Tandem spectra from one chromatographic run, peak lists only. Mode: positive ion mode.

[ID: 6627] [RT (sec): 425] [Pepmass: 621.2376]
Peak, m/z, intensidade
1, 180.087, 100
2, 180.102, 25
3, 204.087, 25
4, 621.237, 25
//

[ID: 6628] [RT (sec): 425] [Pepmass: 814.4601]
Peak, m/z, intensidade
1, 610.122, 19
2, 814.455, 100
//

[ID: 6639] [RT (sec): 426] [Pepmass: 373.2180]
Peak, m/z, intensidade
1, 70.064, 100
2, 98.053, 25
3, 112.082, 75
4, 112.092, 25
5, 130.054, 25
6, 130.086, 25
7, 157.108, 50
8, 181.095, 50
9, 195.112, 75
10, 217.112, 100
11, 217.135, 50
12, 241.133, 50
13, 254.170, 75
14, 255.148, 75
15, 272.179, 50
16, 329.208, 50
17, 356.178, 50
18, 356.194, 50
//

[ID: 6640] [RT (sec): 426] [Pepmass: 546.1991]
Peak, m/z, intensidade
1, 70.062, 4
2, 204.089, 13
3, 264.126, 9
4, 342.074, 4
5, 426.145, 9
6, 426.165, 9
7, 427.143, 9
8, 445.123, 4
9, 445.158, 9
10, 459.166, 4
11, 459.193, 9
12, 502.179, 4
13, 528.162, 4
14, 528.194, 9
15, 529.157, 9
16, 546.191, 100
//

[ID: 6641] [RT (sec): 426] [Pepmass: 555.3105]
Peak, m/z, intensidade
1, 141.101, 9
2, 161.118, 9
3, 288.996, 9
4, 310.997, 9
5, 321.961, 9
6, 329.218, 100
7, 390.944, 19
8, 395.171, 9
9, 553.586, 9
//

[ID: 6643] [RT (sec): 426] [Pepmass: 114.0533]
Peak, m/z, intensidade
1, 41.042, 100
//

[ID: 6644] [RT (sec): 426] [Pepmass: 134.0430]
Peak, m/z, intensidade
1, 43.015, 100
2, 43.019, 100
3, 70.022, 100
4, 74.021, 100
5, 88.021, 100
//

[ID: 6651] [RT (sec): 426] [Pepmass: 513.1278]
Peak, m/z, intensidade
1, 70.061, 15
2, 100.018, 15
3, 130.046, 15
4, 160.055, 44
5, 177.032, 29
6, 179.061, 44
7, 199.071, 15
8, 205.072, 15
9, 206.047, 100
10, 208.063, 15
11, 211.014, 29
12, 231.040, 80
13, 240.030, 29
14, 256.094, 29
15, 265.019, 44
16, 265.029, 29
17, 384.087, 73
18, 513.124, 44
//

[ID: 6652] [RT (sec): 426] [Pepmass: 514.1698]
Peak, m/z, intensidade
1, 97.023, 50
2, 134.030, 100
3, 136.048, 50
4, 136.064, 100
5, 206.043, 50
6, 212.016, 50
7, 232.047, 50
8, 232.066, 50
9, 240.037, 50
10, 298.082, 50
11, 343.081, 50
12, 361.123, 50
13, 385.084, 100
14, 451.084, 50
15, 514.166, 100
//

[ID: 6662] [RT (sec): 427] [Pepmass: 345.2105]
Peak, m/z, intensidade
1, 70.061, 100
2, 84.051, 100
3, 84.082, 100
4, 89.055, 50
5, 100.051, 50
6, 101.107, 50
7, 123.054, 50
8, 125.066, 50
9, 129.099, 100
10, 129.106, 50
11, 130.080, 100
12, 134.072, 50
13, 142.051, 50
14, 147.105, 50
15, 196.063, 100
16, 199.113, 100
17, 213.093, 100
18, 244.161, 100
//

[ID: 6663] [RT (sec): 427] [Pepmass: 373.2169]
Peak, m/z, intensidade
1, 60.054, 25
2, 70.061, 100
3, 127.088, 25
4, 129.059, 25
5, 136.060, 25
6, 140.083, 50
7, 148.050, 25
8, 148.061, 25
9, 155.082, 75
10, 155.110, 25
11, 157.107, 25
12, 173.089, 25
13, 175.123, 50
14, 237.126, 50
15, 254.148, 75
16, 272.168, 75
17, 311.208, 50
18, 373.213, 100
//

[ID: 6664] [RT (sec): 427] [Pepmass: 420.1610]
Peak, m/z, intensidade
1, 99.087, 19
2, 104.105, 100
3, 258.095, 37
4, 310.098, 19
5, 420.167, 56
//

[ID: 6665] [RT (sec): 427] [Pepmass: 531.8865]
Peak, m/z, intensidade
1, 327.105, 100
2, 328.112, 100
3, 412.083, 100
4, 429.834, 100
5, 531.889, 100
//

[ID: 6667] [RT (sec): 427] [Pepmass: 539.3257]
Peak, m/z, intensidade
1, 295.093, 17
2, 374.985, 17
3, 522.298, 17
4, 539.327, 100
//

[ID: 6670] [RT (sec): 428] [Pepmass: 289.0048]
Peak, m/z, intensidade
1, 70.064, 20
2, 124.927, 20
3, 124.939, 100
4, 142.944, 20
5, 174.092, 20
6, 175.124, 40
7, 272.145, 20
//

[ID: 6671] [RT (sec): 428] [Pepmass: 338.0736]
Peak, m/z, intensidade
1, 57.070, 33
2, 67.047, 33
3, 71.046, 33
4, 72.081, 33
5, 79.053, 33
6, 84.050, 33
7, 93.070, 67
8, 95.084, 33
9, 97.023, 33
10, 97.103, 100
11, 100.072, 33
12, 109.095, 33
13, 126.065, 100
14, 136.046, 33
15, 149.128, 33
//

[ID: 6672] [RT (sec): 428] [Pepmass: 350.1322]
Peak, m/z, intensidade
1, 138.053, 25
2, 138.067, 50
3, 235.101, 100
4, 235.116, 25
5, 235.125, 25
//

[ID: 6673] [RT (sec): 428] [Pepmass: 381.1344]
Peak, m/z, intensidade
1, 160.042, 50
2, 168.005, 25
3, 181.010, 25
4, 182.014, 25
5, 234.074, 25
6, 235.110, 25
7, 252.078, 50
8, 252.096, 25
9, 266.112, 100
10, 310.121, 25
11, 337.066, 25
//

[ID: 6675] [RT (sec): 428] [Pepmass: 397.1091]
Peak, m/z, intensidade
1, 72.081, 100
2, 110.067, 100
3, 136.061, 100
4, 142.071, 100
5, 237.094, 100
6, 308.117, 100
7, 397.112, 100
//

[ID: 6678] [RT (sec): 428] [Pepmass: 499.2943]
Peak, m/z, intensidade
1, 239.152, 11
2, 308.156, 22
3, 308.169, 11
4, 325.207, 22
5, 331.202, 22
6, 424.261, 11
7, 428.259, 11
8, 499.290, 100
//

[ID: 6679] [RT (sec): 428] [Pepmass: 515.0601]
Peak, m/z, intensidade
1, 97.031, 33
2, 207.099, 33
3, 249.029, 33
4, 267.020, 33
5, 271.024, 100
6, 310.990, 67
7, 343.234, 33
8, 351.013, 33
9, 362.074, 33
10, 386.089, 33
11, 418.205, 33
12, 499.305, 33
//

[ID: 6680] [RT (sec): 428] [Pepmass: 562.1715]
Peak, m/z, intensidade
1, 70.065, 50
2, 155.079, 100
3, 216.984, 100
4, 336.138, 50
5, 560.445, 50
//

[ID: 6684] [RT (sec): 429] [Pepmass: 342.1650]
Peak, m/z, intensidade
1, 70.066, 100
2, 70.072, 33
3, 84.045, 33
4, 97.029, 67
5, 116.069, 100
6, 136.056, 33
7, 181.086, 33
8, 209.090, 67
9, 213.116, 33
10, 306.147, 33
//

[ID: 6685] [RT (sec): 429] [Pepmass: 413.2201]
Peak, m/z, intensidade
1, 72.079, 33
2, 110.069, 33
3, 129.101, 33
4, 175.119, 33
5, 187.101, 100
6, 199.103, 33
7, 227.103, 33
8, 259.123, 33
9, 259.148, 33
10, 267.055, 33
11, 268.250, 33
12, 276.167, 67
13, 285.060, 33
14, 285.077, 33
//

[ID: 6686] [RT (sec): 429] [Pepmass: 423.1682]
Peak, m/z, intensidade
1, 126.052, 50
2, 133.063, 50
3, 220.087, 100
4, 276.170, 50
5, 277.168, 100
//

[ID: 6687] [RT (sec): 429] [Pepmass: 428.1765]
Peak, m/z, intensidade
1, 70.055, 20
2, 86.096, 20
3, 136.058, 60
4, 155.074, 20
5, 175.115, 20
6, 184.073, 100
7, 200.929, 20
8, 348.052, 20
9, 411.199, 20
//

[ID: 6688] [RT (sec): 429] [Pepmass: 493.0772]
Peak, m/z, intensidade
1, 124.939, 25
2, 245.101, 25
3, 249.028, 25
4, 249.055, 50
5, 289.003, 100
//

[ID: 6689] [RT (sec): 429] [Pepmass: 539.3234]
Peak, m/z, intensidade
1, 442.287, 100
//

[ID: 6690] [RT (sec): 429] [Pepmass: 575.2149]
Peak, m/z, intensidade
1, 289.106, 11
2, 304.906, 11
3, 309.099, 22
4, 309.114, 11
5, 317.917, 11
6, 331.102, 11
7, 389.151, 33
8, 415.849, 22
9, 429.149, 33
10, 429.173, 22
11, 431.846, 22
12, 473.846, 22
13, 474.841, 68
14, 474.875, 83
15, 504.152, 22
16, 504.184, 22
17, 533.874, 100
18, 573.419, 22
//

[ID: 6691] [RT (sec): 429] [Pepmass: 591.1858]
Peak, m/z, intensidade
1, 168.065, 5
2, 204.097, 16
3, 206.055, 5
4, 222.093, 10
5, 347.030, 5
6, 366.131, 5
7, 395.196, 5
8, 445.137, 10
9, 528.165, 5
10, 531.931, 10
11, 575.204, 10
12, 575.218, 5
13, 591.177, 100
//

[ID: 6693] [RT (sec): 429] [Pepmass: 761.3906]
Peak, m/z, intensidade
1, 184.073, 7
2, 295.059, 7
3, 298.048, 7
4, 298.069, 7
5, 473.097, 7
6, 473.122, 13
7, 527.129, 7
8, 602.127, 7
9, 602.175, 7
10, 632.114, 7
11, 632.146, 13
12, 674.352, 7
13, 686.187, 7
14, 755.083, 7
15, 755.415, 7
16, 761.398, 100
//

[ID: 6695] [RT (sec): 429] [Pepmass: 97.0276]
Peak, m/z, intensidade
1, 41.039, 100
2, 42.033, 100
3, 43.020, 100
4, 56.046, 100
5, 70.066, 100
6, 97.030, 100
//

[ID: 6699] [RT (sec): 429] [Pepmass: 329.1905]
Peak, m/z, intensidade
1, 60.058, 14
2, 70.069, 34
3, 84.052, 20
4, 98.057, 7
5, 98.986, 34
6, 109.070, 14
7, 112.084, 27
8, 134.072, 14
9, 136.086, 20
10, 151.094, 34
11, 162.064, 14
12, 173.088, 27
13, 180.068, 14
14, 194.140, 14
15, 197.103, 100
16, 237.135, 14
17, 312.178, 14
18, 329.187, 20
//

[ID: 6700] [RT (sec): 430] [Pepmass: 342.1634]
Peak, m/z, intensidade
1, 70.064, 100
2, 84.045, 25
3, 85.030, 25
4, 97.026, 25
5, 116.065, 25
6, 116.078, 50
7, 148.043, 25
8, 181.099, 100
9, 189.022, 25
10, 199.105, 50
11, 209.086, 50
12, 213.015, 25
13, 221.010, 25
14, 223.018, 25
15, 227.065, 25
16, 227.073, 25
17, 227.112, 25
18, 245.112, 25
//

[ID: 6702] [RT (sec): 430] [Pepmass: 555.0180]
Peak, m/z, intensidade
1, 70.064, 9
2, 156.071, 9
3, 227.093, 9
4, 232.156, 18
5, 288.998, 27
6, 289.024, 18
7, 289.029, 9
8, 310.967, 9
9, 329.192, 9
10, 329.202, 18
11, 329.228, 36
12, 390.947, 100
13, 390.980, 36
14, 458.257, 9
15, 477.896, 9
16, 555.015, 27
//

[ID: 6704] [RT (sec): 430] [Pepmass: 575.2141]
Peak, m/z, intensidade
1, 70.062, 1
2, 126.047, 1
3, 136.059, 1
4, 288.915, 2
5, 289.082, 1
6, 304.894, 2
7, 309.112, 3
8, 309.126, 1
9, 415.840, 2
10, 429.143, 3
11, 429.173, 5
12, 473.849, 2
13, 473.871, 3
14, 474.875, 8
15, 504.178, 3
16, 533.874, 12
17, 568.175, 3
18, 575.218, 100
//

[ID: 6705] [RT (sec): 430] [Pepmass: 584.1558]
Peak, m/z, intensidade
1, 72.083, 1
2, 86.096, 1
3, 318.935, 1
4, 340.024, 1
5, 483.111, 1
6, 504.165, 1
7, 566.137, 3
8, 566.164, 2
9, 566.197, 2
10, 575.181, 1
11, 575.194, 1
12, 575.234, 2
13, 582.334, 1
14, 584.156, 100
//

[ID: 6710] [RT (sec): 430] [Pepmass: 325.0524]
Peak, m/z, intensidade
1, 69.029, 100
2, 97.020, 100
3, 124.077, 100
4, 179.032, 100
5, 179.044, 100
6, 213.024, 100
//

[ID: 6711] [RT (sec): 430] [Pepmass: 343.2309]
Peak, m/z, intensidade
1, 70.064, 15
2, 72.082, 100
3, 74.062, 8
4, 86.058, 8
5, 112.084, 8
6, 156.071, 8
7, 175.117, 8
8, 176.094, 8
9, 211.114, 15
10, 221.102, 8
11, 244.152, 8
12, 263.138, 30
//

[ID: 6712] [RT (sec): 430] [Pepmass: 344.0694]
Peak, m/z, intensidade
1, 72.082, 33
2, 73.085, 33
3, 81.033, 100
4, 86.094, 33
5, 89.055, 67
6, 89.064, 33
7, 133.081, 33
8, 136.077, 33
9, 148.057, 33
10, 166.057, 67
11, 166.073, 33
12, 184.067, 100
13, 184.078, 100
14, 212.063, 67
15, 244.073, 33
16, 263.142, 33
17, 264.098, 67
18, 327.092, 67
//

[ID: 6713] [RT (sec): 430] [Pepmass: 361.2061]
Peak, m/z, intensidade
1, 72.085, 50
2, 84.077, 75
3, 84.084, 25
4, 129.093, 50
5, 130.082, 100
6, 134.048, 25
7, 134.062, 25
8, 147.111, 100
9, 187.109, 75
10, 229.134, 25
11, 246.165, 25
12, 246.187, 50
13, 262.156, 25
14, 269.121, 50
15, 270.111, 50
16, 298.106, 25
17, 315.122, 50
18, 315.142, 75
//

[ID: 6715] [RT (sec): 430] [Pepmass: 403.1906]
Peak, m/z, intensidade
1, 70.062, 100
2, 100.037, 67
3, 100.072, 33
4, 102.050, 67
5, 102.060, 33
6, 112.089, 67
7, 115.083, 33
8, 116.062, 33
9, 130.049, 67
10, 144.065, 33
11, 156.078, 33
12, 157.008, 33
13, 157.020, 33
14, 158.091, 67
15, 175.119, 100
16, 232.141, 67
17, 385.186, 67
18, 386.199, 67
//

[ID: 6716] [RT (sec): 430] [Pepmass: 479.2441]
Peak, m/z, intensidade
1, 70.064, 14
2, 104.044, 7
3, 130.049, 7
4, 144.075, 14
5, 165.069, 7
6, 175.119, 14
7, 186.080, 7
8, 204.083, 7
9, 232.141, 7
10, 235.088, 7
11, 241.133, 7
12, 259.137, 34
13, 259.152, 14
14, 276.177, 64
15, 359.205, 20
16, 359.216, 27
17, 461.207, 14
18, 479.242, 100
//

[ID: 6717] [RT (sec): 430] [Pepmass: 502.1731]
Peak, m/z, intensidade
1, 129.104, 4
2, 277.100, 4
3, 279.052, 4
4, 299.084, 4
5, 364.128, 7
6, 382.131, 14
7, 397.112, 4
8, 397.151, 4
9, 415.147, 14
10, 467.128, 4
11, 484.146, 7
12, 484.158, 7
13, 500.603, 4
14, 502.179, 100
//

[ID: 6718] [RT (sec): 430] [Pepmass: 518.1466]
Peak, m/z, intensidade
1, 252.114, 10
2, 306.119, 10
3, 314.962, 10
4, 500.128, 10
5, 500.292, 10
6, 502.170, 10
7, 518.144, 100
//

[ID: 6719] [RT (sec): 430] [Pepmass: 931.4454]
Peak, m/z, intensidade
1, 928.558, 100
//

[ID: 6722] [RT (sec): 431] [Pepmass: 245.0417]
Peak, m/z, intensidade
1, 69.036, 14
2, 70.063, 72
3, 97.030, 100
//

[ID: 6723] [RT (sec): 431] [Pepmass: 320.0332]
Peak, m/z, intensidade
1, 69.032, 50
2, 70.067, 50
3, 97.031, 100
4, 108.039, 50
5, 167.032, 50
6, 201.023, 50
7, 201.045, 50
8, 233.004, 50
9, 275.005, 50
10, 275.019, 50
//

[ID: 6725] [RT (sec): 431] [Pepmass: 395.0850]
Peak, m/z, intensidade
1, 110.029, 100
2, 128.046, 100
3, 153.067, 33
4, 169.050, 33
5, 179.049, 33
6, 197.060, 33
7, 266.102, 67
//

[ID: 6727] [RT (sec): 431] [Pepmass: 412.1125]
Peak, m/z, intensidade
1, 60.080, 9
2, 86.091, 9
3, 104.104, 100
4, 124.997, 9
5, 152.037, 9
6, 155.007, 9
7, 181.019, 9
8, 184.069, 37
9, 244.118, 9
10, 251.110, 9
11, 258.101, 9
12, 258.119, 19
13, 262.122, 19
14, 265.108, 9
15, 280.132, 9
16, 283.116, 9
17, 320.067, 9
18, 394.112, 19
//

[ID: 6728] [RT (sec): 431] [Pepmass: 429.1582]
Peak, m/z, intensidade
1, 70.066, 28
2, 116.067, 28
3, 123.050, 57
4, 129.104, 9
5, 143.036, 47
6, 192.027, 9
7, 209.051, 19
8, 213.087, 19
9, 217.116, 19
10, 225.072, 9
11, 226.085, 9
12, 231.097, 9
13, 243.096, 47
14, 309.114, 28
15, 309.128, 19
16, 358.111, 19
17, 358.119, 28
18, 429.163, 100
//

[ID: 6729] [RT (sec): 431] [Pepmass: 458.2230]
Peak, m/z, intensidade
1, 84.077, 12
2, 116.063, 12
3, 129.101, 100
4, 226.113, 49
5, 244.123, 12
6, 244.160, 24
7, 244.178, 24
8, 310.974, 12
9, 325.145, 37
10, 399.032, 12
11, 458.226, 24
//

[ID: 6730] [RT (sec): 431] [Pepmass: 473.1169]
Peak, m/z, intensidade
1, 70.061, 11
2, 81.029, 11
3, 144.053, 11
4, 175.117, 23
5, 184.069, 34
6, 184.151, 11
7, 226.058, 23
8, 246.008, 11
9, 246.030, 23
10, 252.057, 23
11, 262.133, 11
12, 262.147, 11
13, 263.133, 23
14, 264.087, 11
15, 264.105, 34
16, 344.044, 34
17, 344.060, 56
18, 456.147, 100
//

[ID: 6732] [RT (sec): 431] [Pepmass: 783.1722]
Peak, m/z, intensidade
1, 269.109, 7
2, 449.068, 14
3, 475.067, 14
4, 610.142, 7
5, 624.136, 7
6, 654.118, 22
7, 654.147, 14
8, 654.157, 7
9, 705.177, 7
10, 705.229, 14
11, 739.157, 14
12, 739.180, 22
13, 739.215, 14
14, 780.750, 7
15, 783.171, 100
//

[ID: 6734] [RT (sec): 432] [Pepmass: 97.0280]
Peak, m/z, intensidade
1, 41.040, 100
2, 51.023, 25
3, 69.037, 25
4, 70.065, 50
//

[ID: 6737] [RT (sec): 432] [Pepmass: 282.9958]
Peak, m/z, intensidade
1, 155.035, 100
2, 238.057, 100
//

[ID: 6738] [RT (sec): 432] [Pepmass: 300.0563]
Peak, m/z, intensidade
1, 70.069, 100
2, 74.021, 50
3, 85.037, 50
4, 89.061, 100
5, 122.025, 50
6, 124.020, 50
7, 130.043, 50
8, 131.038, 50
9, 177.034, 100
10, 179.034, 50
//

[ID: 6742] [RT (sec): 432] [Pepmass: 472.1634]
Peak, m/z, intensidade
1, 70.071, 7
2, 84.084, 7
3, 129.101, 11
4, 183.147, 7
5, 226.064, 11
6, 243.099, 7
7, 252.053, 26
8, 252.071, 15
9, 262.142, 15
10, 312.103, 11
11, 312.120, 11
12, 326.152, 7
13, 335.080, 11
14, 335.098, 18
15, 352.114, 11
16, 358.106, 11
17, 358.141, 11
18, 455.131, 100
//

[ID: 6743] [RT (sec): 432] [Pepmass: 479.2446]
Peak, m/z, intensidade
1, 70.063, 9
2, 104.056, 5
3, 157.108, 5
4, 158.078, 5
5, 175.111, 9
6, 186.076, 5
7, 204.093, 9
8, 215.102, 5
9, 217.087, 5
10, 234.141, 5
11, 235.086, 9
12, 235.103, 5
13, 254.117, 5
14, 259.148, 9
15, 276.170, 100
16, 276.195, 9
17, 399.113, 9
18, 479.245, 86
//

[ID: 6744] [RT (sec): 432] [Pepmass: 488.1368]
Peak, m/z, intensidade
1, 84.081, 12
2, 129.104, 25
3, 147.106, 12
4, 222.034, 12
5, 227.090, 12
6, 227.120, 12
7, 244.154, 12
8, 244.167, 25
9, 259.064, 12
10, 268.024, 12
11, 296.105, 12
12, 368.075, 12
13, 368.096, 12
14, 368.110, 12
15, 373.215, 12
16, 471.100, 25
17, 471.112, 25
18, 488.136, 100
//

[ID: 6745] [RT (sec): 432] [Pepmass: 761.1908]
Peak, m/z, intensidade
1, 217.068, 7
2, 235.015, 7
3, 295.071, 7
4, 298.052, 21
5, 298.072, 14
6, 409.082, 7
7, 427.079, 14
8, 427.093, 7
9, 427.105, 21
10, 453.103, 7
11, 473.109, 46
12, 527.106, 14
13, 602.161, 50
14, 632.114, 14
15, 632.135, 21
16, 632.153, 21
17, 686.168, 21
18, 761.180, 100
//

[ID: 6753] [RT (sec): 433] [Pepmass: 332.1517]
Peak, m/z, intensidade
1, 70.062, 40
2, 98.057, 20
3, 115.087, 20
4, 123.053, 40
5, 129.099, 20
6, 134.043, 20
7, 136.063, 100
8, 157.091, 20
9, 167.079, 20
10, 182.084, 20
11, 185.082, 20
12, 217.127, 40
//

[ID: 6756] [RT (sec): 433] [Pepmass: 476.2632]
Peak, m/z, intensidade
1, 112.079, 25
2, 129.099, 25
3, 133.081, 25
4, 175.109, 25
5, 226.117, 25
6, 262.138, 25
7, 286.177, 25
8, 459.220, 25
9, 459.274, 25
10, 476.263, 100
//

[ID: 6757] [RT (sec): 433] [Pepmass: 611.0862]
Peak, m/z, intensidade
1, 70.066, 12
2, 112.046, 24
3, 226.071, 12
4, 226.086, 30
5, 281.044, 6
6, 288.034, 24
7, 306.056, 42
8, 355.079, 6
9, 356.075, 12
10, 367.054, 6
11, 367.075, 6
12, 368.007, 6
13, 385.987, 12
14, 386.025, 12
15, 420.083, 12
16, 482.024, 12
17, 482.049, 18
18, 500.043, 100
//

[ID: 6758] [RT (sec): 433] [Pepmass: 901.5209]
Peak, m/z, intensidade
1, 609.223, 67
2, 610.177, 67
3, 610.205, 100
4, 610.236, 67
5, 898.728, 33
//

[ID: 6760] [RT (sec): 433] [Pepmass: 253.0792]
Peak, m/z, intensidade
1, 70.064, 100
2, 104.047, 100
3, 150.983, 100
4, 166.002, 100
5, 170.965, 100
//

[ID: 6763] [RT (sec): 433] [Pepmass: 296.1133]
Peak, m/z, intensidade
1, 56.051, 100
2, 59.051, 33
3, 71.069, 33
4, 74.061, 33
5, 102.053, 100
6, 145.022, 33
7, 149.023, 33
//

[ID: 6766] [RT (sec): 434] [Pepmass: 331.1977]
Peak, m/z, intensidade
1, 84.081, 33
2, 98.980, 33
3, 98.990, 33
4, 129.112, 33
5, 130.082, 33
6, 157.099, 100
7, 226.056, 33
//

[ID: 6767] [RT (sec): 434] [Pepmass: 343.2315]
Peak, m/z, intensidade
1, 56.047, 9
2, 70.068, 13
3, 72.081, 100
4, 84.079, 4
5, 97.023, 4
6, 117.074, 4
7, 123.060, 4
8, 132.007, 4
9, 169.129, 4
10, 175.115, 9
11, 185.105, 4
12, 211.118, 4
13, 229.141, 4
14, 246.125, 9
15, 246.161, 9
16, 255.148, 9
17, 263.147, 9
18, 263.165, 4
//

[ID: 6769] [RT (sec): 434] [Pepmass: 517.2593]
Peak, m/z, intensidade
1, 129.096, 67
2, 129.102, 100
3, 185.098, 67
4, 200.143, 67
5, 256.144, 67
6, 262.136, 67
7, 314.167, 67
8, 333.169, 33
//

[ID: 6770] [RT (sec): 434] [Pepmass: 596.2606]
Peak, m/z, intensidade
1, 467.223, 6
2, 476.066, 6
3, 476.091, 6
4, 578.248, 6
5, 579.215, 13
6, 579.242, 6
7, 596.265, 100
//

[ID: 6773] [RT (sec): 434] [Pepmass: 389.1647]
Peak, m/z, intensidade
1, 70.024, 50
2, 70.064, 100
3, 86.095, 50
4, 110.069, 50
5, 116.074, 100
6, 127.086, 50
7, 129.063, 100
8, 130.049, 50
9, 158.091, 100
10, 171.116, 100
11, 171.125, 50
12, 175.119, 50
13, 187.070, 50
14, 187.113, 50
15, 191.070, 50
16, 198.970, 50
17, 210.111, 50
18, 274.191, 100
//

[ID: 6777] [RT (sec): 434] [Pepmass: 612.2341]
Peak, m/z, intensidade
1, 306.028, 100
2, 306.055, 100
3, 501.011, 100
4, 529.888, 100
//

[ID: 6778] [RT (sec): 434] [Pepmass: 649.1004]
Peak, m/z, intensidade
1, 250.107, 67
2, 276.058, 33
3, 302.022, 67
4, 302.037, 67
5, 318.035, 33
6, 397.210, 33
7, 398.061, 33
8, 400.007, 33
9, 400.035, 33
10, 424.197, 33
11, 446.217, 33
12, 496.038, 33
13, 497.119, 33
14, 514.041, 100
15, 514.080, 67
16, 514.095, 33
17, 538.035, 33
18, 649.093, 67
//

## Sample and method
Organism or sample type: Homo sapiens
Acquired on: ABI Sciex 6600 TripleTOF
Material: Cultured cells
Strain: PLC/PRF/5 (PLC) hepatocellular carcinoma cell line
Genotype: circLARP2 knockout
This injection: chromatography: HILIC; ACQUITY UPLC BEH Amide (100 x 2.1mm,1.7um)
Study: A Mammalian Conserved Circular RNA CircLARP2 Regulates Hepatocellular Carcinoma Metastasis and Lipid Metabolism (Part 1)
